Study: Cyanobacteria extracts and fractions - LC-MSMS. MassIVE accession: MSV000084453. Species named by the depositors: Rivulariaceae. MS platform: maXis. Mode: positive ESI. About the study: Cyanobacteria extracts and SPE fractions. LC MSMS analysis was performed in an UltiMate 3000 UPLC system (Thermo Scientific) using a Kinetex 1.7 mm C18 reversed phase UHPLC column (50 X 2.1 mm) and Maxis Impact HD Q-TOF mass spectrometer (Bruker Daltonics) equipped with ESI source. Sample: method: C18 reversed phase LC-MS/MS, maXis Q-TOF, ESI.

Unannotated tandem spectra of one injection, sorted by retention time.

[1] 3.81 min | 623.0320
strong (>30%): 540.003 623.032
medium (5-30%): 289.932 331.943 351.950 393.964 413.970 415.966 455.983 457.979 475.989 477.986 541.005 558.015

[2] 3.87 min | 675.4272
strong (>30%): 123.091 145.078 147.095 165.107 189.108 207.120 221.137 287.188 409.268
medium (5-30%): 107.059 119.059 131.061 149.073 165.070 171.095 190.113 203.124 286.181 313.202 408.261 410.269 675.430

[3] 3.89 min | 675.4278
strong (>30%): 123.091 147.094 165.105 189.108 221.136 408.257 409.267 410.271
medium (5-30%): 84.998 107.057 131.061 145.077 149.073 151.053 165.069 171.096 191.125 203.125 207.121 287.188 313.204 675.427

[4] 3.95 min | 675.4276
strong (>30%): 123.092 147.094 165.107 189.109 207.120 221.137 408.259 409.267
medium (5-30%): 107.059 145.077 149.073 151.051 165.070 171.095 203.127 222.141 225.132 234.142 286.179 287.191 410.272 675.428

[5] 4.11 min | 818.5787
strong (>30%): 142.063 340.251 453.338 566.427 567.427
medium (5-30%): 114.065 143.065 196.115 227.159 255.155 341.253 454.343
weak (<5%): 158.947 256.159 368.247 455.347 568.436

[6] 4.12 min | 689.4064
strong (>30%): 629.382 630.388
medium (5-30%): 145.078 149.074 151.054 163.093 165.070 171.098 173.110 191.087 197.078 203.125 221.137 247.135 247.163 285.171 312.198 313.210 317.166 631.385 639.400 689.412

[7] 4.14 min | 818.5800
strong (>30%): 142.063 227.160 255.155 340.251 453.339 566.424
medium (5-30%): 114.066 143.066 196.119 256.158 341.254 454.344 567.433 568.436

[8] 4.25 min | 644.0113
strong (>30%): 121.074 149.073 163.090 165.071 203.125 207.118 221.136 287.189 553.350 644.012
medium (5-30%): 119.061 147.095 151.052 157.081 158.085 159.096 209.117 215.126 255.163 286.180 299.192 312.200

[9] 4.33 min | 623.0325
strong (>30%): 477.985 540.003 623.032
medium (5-30%): 289.931 290.916 331.944 351.953 393.963 413.971 415.965 455.982 457.979 475.989 541.008 558.014
weak (<5%): 269.923 329.948 333.939 353.947 395.961 478.986 559.016

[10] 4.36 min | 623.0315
strong (>30%): 477.985 540.003 623.031
medium (5-30%): 289.931 331.943 351.950 393.963 413.970 415.965 455.983 457.977 475.990 541.006 558.015
weak (<5%): 353.947 395.956

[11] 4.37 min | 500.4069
strong (>30%): 500.407
medium (5-30%): 119.060 175.126 187.130 201.145 205.141 405.347 458.393
weak (<5%): 100.050 109.073 123.088 133.074 135.093 147.091 149.109 161.115 173.112 217.179 219.158 232.916 243.196 298.882

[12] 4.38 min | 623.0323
strong (>30%): 477.985 540.004 623.032
medium (5-30%): 289.931 331.944 351.952 393.963 413.972 415.966 455.983 457.980 475.990 541.007 558.016
weak (<5%): 269.924 291.926 353.947 478.988
